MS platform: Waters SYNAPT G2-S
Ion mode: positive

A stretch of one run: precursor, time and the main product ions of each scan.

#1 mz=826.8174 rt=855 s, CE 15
129.1025	999
110.0715	913
819.5557	849
782.2287	843
820.3289	675
809.3267	644
813.1114	575
767.3776	487
136.0764	453
790.0624	412
801.0587	412
763.8796	398
603.1520	384
739.3986	376
771.8433	343
802.8546	340
821.7068	337
636.7247	326

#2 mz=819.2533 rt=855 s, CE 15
110.0716	999
779.8731	662
136.0773	659
733.7324	566
808.7781	476
675.6133	455
811.4073	420
804.9860	416
120.0812	412
140.0823	409
642.1902	385
804.6573	376
814.8011	376
714.1588	370
759.0394	370
683.3623	364
721.3643	358
795.8865	355

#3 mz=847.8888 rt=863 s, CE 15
110.0713	999
129.1015	884
753.4033	515
801.4850	502
789.5054	469
844.3671	406
822.3931	404
832.9879	395
793.6540	388
120.0816	386
844.7617	369
183.1139	343
837.1049	343
844.9472	343
842.4526	325
747.1039	321
845.2250	312
841.4388	311

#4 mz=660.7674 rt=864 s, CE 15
437.1508	999
495.2664	949
327.0785	808
129.1007	800
619.9323	736
656.1477	724
439.2078	617
657.9281	612
129.1045	610
655.7465	484
551.3268	475
535.1343	472
658.8400	445
612.0956	441
285.9563	407
655.9413	407
173.0926	395
500.7027	356

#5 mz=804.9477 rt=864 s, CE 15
110.0715	999
726.4694	548
728.7226	431
713.7952	418
120.0790	397
786.5131	332
804.9404	325
787.3638	307
627.2731	304
802.8359	299
129.1025	284
626.0594	279
604.9212	276
124.9905	269
793.3878	264
719.1633	261
183.1488	259
772.3840	259

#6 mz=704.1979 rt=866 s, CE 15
704.1981	999
483.1091	361
584.1583	83
484.1127	70
485.1104	47
105.1456	25
187.9501	23
590.3204	21
402.2319	18
235.0253	16
195.9095	14
146.0736	13
136.9240	13
129.1010	13
663.5501	13
182.9731	13
688.2104	13
108.9238	13

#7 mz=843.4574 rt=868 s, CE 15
110.0723	999
777.2562	640
820.3510	555
837.5421	555
744.6808	487
789.5128	471
778.7087	444
719.6347	428
810.0197	417
726.1635	406
620.6748	404
824.3928	393
826.9911	355
833.8412	353
129.1028	351
840.6707	344
731.7117	339
793.2483	339

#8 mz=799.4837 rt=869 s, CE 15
129.1028	999
110.0716	625
775.3616	410
666.3062	369
792.5658	344
772.6076	340
788.1589	300
136.0744	290
789.4814	277
141.1022	273
768.9238	259
231.1230	258
740.9328	250
749.3929	222
758.0090	217
657.9618	215
120.0788	215
733.3834	213

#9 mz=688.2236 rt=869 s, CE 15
467.1354	999
688.2216	352
468.1393	146
347.0934	129
407.1150	88
568.1794	82
305.0869	72
305.0778	22
408.1186	21
568.1893	21
348.0971	21
365.1080	21
527.1566	20
509.1517	20

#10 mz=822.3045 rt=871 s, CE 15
129.1028	999
110.0712	884
108.0298	578
800.1467	572
120.0827	534
820.2050	481
130.8913	467
140.1087	434
813.2569	432
136.0774	422
815.6639	411
355.2193	403
171.2074	396
775.0790	396
814.0345	386
318.7319	367
393.7354	365
762.8897	363

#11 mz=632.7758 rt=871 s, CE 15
632.7780	999
624.2632	290
506.0982	282
377.0549	169
624.7581	167
588.2769	164
624.7733	136
362.0482	128
566.7540	125
575.7532	121
625.2603	109
115.0848	105
278.0746	105
506.0846	103
530.7579	101
508.2950	100
615.7887	99
367.6819	96

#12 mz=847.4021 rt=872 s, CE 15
129.1025	999
823.8230	832
794.4492	784
830.8502	674
793.6556	619
801.1755	567
838.3412	555
810.0119	478
101.0711	460
110.0698	453
804.7822	445
120.0812	430
791.2367	428
785.6115	397
825.8250	394
845.8813	379
733.3771	373
825.2041	364

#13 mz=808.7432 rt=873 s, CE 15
110.0716	999
129.1025	975
136.0764	920
120.0804	842
120.0847	684
719.2361	679
701.3371	669
806.5130	613
687.7056	594
779.8729	586
800.6744	562
681.1598	557
595.3166	551
212.1044	536
683.3229	516
167.0827	510
795.9644	482
774.4125	470

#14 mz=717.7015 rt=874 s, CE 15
129.1027	999
251.0083	559
717.6980	546
110.0719	529
714.9645	518
220.8562	483
100.8571	441
103.9611	425
682.2554	418
169.1076	400
166.9523	376
249.9058	364
145.9593	361
503.0326	360
120.9349	354
123.9395	354
159.0487	338
105.9820	318

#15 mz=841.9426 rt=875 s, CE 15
129.1030	999
835.7845	734
807.0079	563
787.9102	467
838.6733	433
820.0446	402
110.0706	392
780.5903	357
796.9140	355
825.9011	340
839.8206	340
838.7156	320
826.6953	305
791.7469	304
708.7827	295
127.0354	288
642.8663	284
752.3656	280

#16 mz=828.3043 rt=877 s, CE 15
828.3021	999
129.1028	952
127.0374	790
162.0771	765
145.0507	733
120.0809	709
825.6249	678
144.0646	670
749.3859	630
773.0830	582
110.0708	568
324.1234	549
823.9229	545
136.0749	528
754.9000	514
288.1090	500
762.4311	472
799.0156	445

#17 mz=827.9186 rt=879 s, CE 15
129.1023	999
162.0770	720
749.2300	697
822.6382	691
110.0701	616
755.7661	600
681.7788	468
797.4129	466
827.9233	463
144.0668	455
324.1295	437
779.5195	423
127.1377	407
767.3672	407
794.7572	407
145.0498	391
789.1364	391
626.7334	374

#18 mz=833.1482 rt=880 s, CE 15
281.0509	999
355.0724	517
129.1023	496
221.0821	493
356.0754	272
828.5046	271
207.0328	256
830.6064	253
831.5301	229
110.0723	207
829.8179	195
810.9039	182
792.7604	180
831.4426	179
282.0533	176
195.1101	167
815.2915	167
355.0598	166

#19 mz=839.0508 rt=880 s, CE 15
834.3634	999
833.0381	709
832.4043	691
129.1035	669
120.0818	648
833.7927	568
136.0750	536
787.0407	470
110.0703	445
130.0498	424
776.6317	392
776.8107	392
564.3723	380
259.2899	378
833.6060	366
787.2324	349
836.5555	346
831.1957	317

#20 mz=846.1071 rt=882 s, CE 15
830.9061	999
129.1023	953
836.9893	782
843.6758	693
110.0722	595
841.7846	594
834.4012	587
829.7965	561
832.1190	558
809.4452	531
772.9445	492
730.0398	477
844.4323	425
805.9291	423
840.4097	408
842.6285	405
803.4168	372
764.3986	369

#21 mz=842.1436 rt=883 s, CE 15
129.1030	999
815.0823	899
110.0727	884
762.9891	860
157.0075	699
108.9941	638
227.9628	598
330.0491	598
831.2527	595
805.5262	583
811.4321	580
824.7761	580
120.0802	541
440.3240	537
113.0739	534
840.5870	534
136.0751	510
811.3864	510

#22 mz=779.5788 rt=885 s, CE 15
129.1010	999
110.0711	956
631.9757	744
771.8432	721
120.0809	616
705.0513	588
741.7686	556
296.2364	554
768.7382	515
684.5436	491
254.1147	487
523.2555	487
772.1231	487
596.9889	482
735.2283	478
772.9863	446
126.0545	441
226.1186	432

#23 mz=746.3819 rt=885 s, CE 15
120.0816	999
129.1023	736
644.3511	535
734.2541	490
708.0156	422
686.5670	416
729.5406	412
686.1729	408
209.0938	368
686.9758	352
136.0737	345
678.3179	341
226.1552	337
717.1284	336
699.5847	313
731.0001	291
140.1139	283
742.3224	275

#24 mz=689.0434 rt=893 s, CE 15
129.1019	999
120.0811	694
138.0544	345
686.1744	336
686.5690	332
624.1458	266
136.0745	260
314.1371	255
686.3630	236
169.1331	226
624.5519	221
239.1524	215
644.3482	209
184.1122	199
247.1061	192
277.1185	176
226.1555	175
155.0835	173

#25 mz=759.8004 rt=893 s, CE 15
281.0500	999
120.0814	480
129.1019	423
341.0146	324
207.0322	289
644.8469	280
342.0168	270
326.9660	256
136.0762	230
201.1236	230
226.1194	214
282.0518	210
221.0833	208
110.0718	178
147.0681	176
355.0686	169
282.0457	168
725.3568	164

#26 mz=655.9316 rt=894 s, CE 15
129.1028	999
647.3002	512
483.1080	500
240.1026	400
651.8633	392
607.7773	380
599.3088	326
588.2381	322
644.6295	322
650.3410	310
136.0750	305
612.9932	289
630.9800	289
314.2240	260
197.1256	256
231.0352	256
648.8508	256
628.9996	252

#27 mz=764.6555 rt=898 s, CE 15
129.1021	999
745.3883	908
159.0923	421
760.8708	396
136.0723	395
661.8375	378
101.0694	374
744.4067	350
737.6177	349
735.8694	346
621.1333	342
605.5839	335
646.1294	335
708.7894	331
651.7609	310
227.1058	306
728.5844	302
110.0699	299

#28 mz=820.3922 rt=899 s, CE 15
811.2486	999
120.0822	969
129.1033	911
815.5262	773
136.0753	746
820.4033	729
767.9625	728
720.9802	721
785.4877	692
201.1207	591
661.4733	556
719.8248	534
644.3529	525
587.3212	524
790.8037	506
815.2032	479
594.3410	475
694.3596	466

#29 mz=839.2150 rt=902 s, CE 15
786.8885	999
129.1012	922
805.9669	917
795.0759	840
814.4275	749
598.9493	702
799.1886	680
778.7048	675
136.0774	637
675.4969	631
736.0534	631
741.9855	593
833.4256	577
518.2886	565
833.1578	543
839.2274	538
120.0812	527
812.4013	516

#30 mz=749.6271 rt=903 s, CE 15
129.1036	999
120.0805	625
239.1455	399
643.6143	337
747.9406	291
720.3986	245
138.0564	234
686.7682	230
689.0381	215
674.2610	208
593.5347	206
226.1255	205
682.5668	196
141.1027	192
197.1303	190
391.2966	188
578.6251	188
727.5724	186
